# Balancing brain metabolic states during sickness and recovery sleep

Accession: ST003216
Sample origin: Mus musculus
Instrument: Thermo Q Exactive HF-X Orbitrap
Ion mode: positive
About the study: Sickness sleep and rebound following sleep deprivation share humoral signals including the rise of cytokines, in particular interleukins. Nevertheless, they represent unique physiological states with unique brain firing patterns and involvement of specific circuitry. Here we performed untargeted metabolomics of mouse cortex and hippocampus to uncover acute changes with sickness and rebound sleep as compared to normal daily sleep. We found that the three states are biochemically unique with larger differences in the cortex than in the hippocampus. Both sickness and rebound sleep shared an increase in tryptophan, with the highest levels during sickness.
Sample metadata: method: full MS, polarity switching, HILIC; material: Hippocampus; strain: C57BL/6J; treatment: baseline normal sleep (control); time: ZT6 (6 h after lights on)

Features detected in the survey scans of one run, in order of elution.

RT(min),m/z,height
8.10,348.069,1.5e6
8.10,121.028,1.1e6
8.10,641.200,9.8e5
8.10,423.182,9.0e5
8.10,256.081,7.7e5
8.10,220.190,5.3e5
8.10,197.044,5.2e5
8.10,196.060,3.5e5
8.10,214.071,3.3e5
8.10,414.086,2.8e5
8.10,171.096,2.8e5
8.10,250.092,2.6e5
8.10,167.034,2.6e5
8.11,112.076,4.5e5
8.11,151.039,3.3e5
8.11,395.165,2.8e5
8.11,212.112,2.5e5
8.13,122.081,5.7e6
8.13,314.084,8.8e5
8.13,543.182,7.7e5
8.13,203.139,2.5e5
8.15,349.117,4.6e6
8.15,124.087,4.3e6
8.15,144.982,2.1e6
8.15,132.066,4.4e5
8.15,261.119,3.2e5
8.15,254.948,3.1e5
8.17,176.128,2.9e5
8.21,210.061,3.5e6
8.21,176.092,9.4e5
8.21,148.060,5.3e5
8.21,203.053,5.0e5
8.21,232.043,3.2e5
8.21,233.027,2.6e5
8.23,193.998,1.1e6
8.23,156.029,2.9e5
8.25,176.971,3.1e6
8.25,385.128,2.9e6
8.25,308.091,2.2e6
8.25,162.112,1.8e6
